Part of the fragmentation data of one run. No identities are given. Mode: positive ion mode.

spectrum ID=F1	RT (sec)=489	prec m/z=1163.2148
86.097	58
120.081	28
136.076	100
226.119	20
1163.214	91
//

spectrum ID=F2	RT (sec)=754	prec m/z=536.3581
73.029	4
104.107	100
536.358	46
//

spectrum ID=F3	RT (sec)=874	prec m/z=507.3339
86.096	22
104.107	100
125.000	23
//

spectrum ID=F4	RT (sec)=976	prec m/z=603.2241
472.226	3
499.212	29
527.207	22
603.223	100
//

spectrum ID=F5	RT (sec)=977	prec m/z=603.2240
484.189	4
498.205	30
527.207	18
603.223	100
//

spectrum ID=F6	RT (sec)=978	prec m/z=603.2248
471.218	5
484.191	6
498.204	44
527.208	31
603.221	100
//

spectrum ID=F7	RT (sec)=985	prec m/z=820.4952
81.070	2
111.044	5
137.059	26
184.073	39
231.174	14
249.185	22
277.180	100
351.217	6
617.476	16
635.485	11
802.486	16
820.494	46
//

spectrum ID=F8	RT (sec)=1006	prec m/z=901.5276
95.086	5
184.074	8
262.253	91
280.263	28
322.992	18
500.482	59
518.493	71
901.528	100
//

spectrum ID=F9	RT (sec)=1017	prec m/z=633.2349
184.073	3
498.204	26
502.235	13
546.226	34
633.233	100
//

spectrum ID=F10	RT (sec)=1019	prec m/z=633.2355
470.211	2
483.178	3
487.212	6
498.203	29
502.236	11
546.225	33
633.232	100
//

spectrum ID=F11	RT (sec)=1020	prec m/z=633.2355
443.221	3
498.203	27
502.235	12
546.226	34
633.232	100
//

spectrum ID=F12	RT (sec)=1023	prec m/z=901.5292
95.086	7
119.086	3
184.073	9
262.253	77
280.263	24
322.993	16
366.035	14
500.482	52
518.493	61
901.527	100
//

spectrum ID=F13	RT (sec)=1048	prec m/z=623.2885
184.073	5
331.955	8
393.968	15
545.255	32
573.249	12
623.284	100
//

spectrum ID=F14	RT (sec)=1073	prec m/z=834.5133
104.107	8
111.044	5
184.073	53
203.179	3
249.185	20
277.180	100
617.477	11
649.502	13
802.483	13
832.587	11
834.510	44
//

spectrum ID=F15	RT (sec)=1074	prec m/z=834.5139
104.107	6
111.044	5
137.060	21
184.074	44
203.179	4
231.174	9
249.185	21
277.180	100
341.303	5
617.477	12
649.501	10
802.484	9
832.586	7
834.510	41
//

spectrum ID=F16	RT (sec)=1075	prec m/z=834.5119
104.108	6
132.103	2
137.060	21
184.073	37
203.180	4
231.174	9
249.185	18
277.180	100
341.305	7
617.474	11
649.500	13
802.483	10
832.586	8
834.510	41
//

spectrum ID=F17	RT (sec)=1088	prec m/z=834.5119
86.097	2
104.107	8
137.060	18
184.074	45
203.180	3
249.185	17
277.180	100
617.477	11
649.503	10
802.484	10
832.587	10
834.509	44
//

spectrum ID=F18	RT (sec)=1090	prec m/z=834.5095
104.107	9
137.060	24
184.074	51
203.180	4
249.186	19
277.180	100
341.306	6
617.478	12
649.503	11
802.485	10
832.591	12
834.510	45
//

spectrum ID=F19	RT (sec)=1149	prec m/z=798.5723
104.107	35
132.102	12
184.074	100
796.617	8
798.571	50
//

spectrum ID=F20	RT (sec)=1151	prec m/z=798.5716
104.107	33
132.102	12
184.074	100
796.617	8
798.571	50
//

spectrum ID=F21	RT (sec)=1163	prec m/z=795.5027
104.107	7
184.073	100
795.500	9
//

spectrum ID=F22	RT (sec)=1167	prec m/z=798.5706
104.108	3
184.073	100
796.620	7
798.570	24
//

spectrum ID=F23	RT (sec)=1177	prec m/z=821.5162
86.097	3
125.000	3
184.074	100
519.294	13
821.516	79
//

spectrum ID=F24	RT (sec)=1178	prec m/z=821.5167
86.097	3
125.000	3
184.074	100
519.292	12
821.515	69
//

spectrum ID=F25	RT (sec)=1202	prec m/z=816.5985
104.107	68
132.102	26
184.073	100
236.149	4
798.583	9
814.626	9
816.596	83
//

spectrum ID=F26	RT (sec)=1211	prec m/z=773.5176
86.097	5
104.107	6
184.073	100
493.277	6
770.555	3
773.514	40
//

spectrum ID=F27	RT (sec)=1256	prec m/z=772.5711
86.097	4
104.107	100
132.102	29
184.073	58
772.570	92
//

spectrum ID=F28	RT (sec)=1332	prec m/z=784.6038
86.096	4
184.073	100
236.149	11
500.396	6
782.569	8
784.605	41
//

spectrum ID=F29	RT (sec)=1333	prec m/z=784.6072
86.096	5
184.073	100
236.150	16
500.395	8
522.379	5
782.569	8
784.605	47
//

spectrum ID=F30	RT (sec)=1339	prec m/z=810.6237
86.097	6
184.073	100
236.150	21
810.621	76
//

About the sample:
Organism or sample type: Orbicella faveolata
Acquired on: impact II
Study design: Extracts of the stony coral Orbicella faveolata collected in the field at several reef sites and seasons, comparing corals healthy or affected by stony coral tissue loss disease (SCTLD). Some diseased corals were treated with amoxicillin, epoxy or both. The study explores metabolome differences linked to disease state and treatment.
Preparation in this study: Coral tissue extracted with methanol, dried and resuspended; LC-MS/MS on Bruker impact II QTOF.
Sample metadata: health: healthy (SCTLD absent); material: coral tissue extract; time: Fall; setting: Sand
Title: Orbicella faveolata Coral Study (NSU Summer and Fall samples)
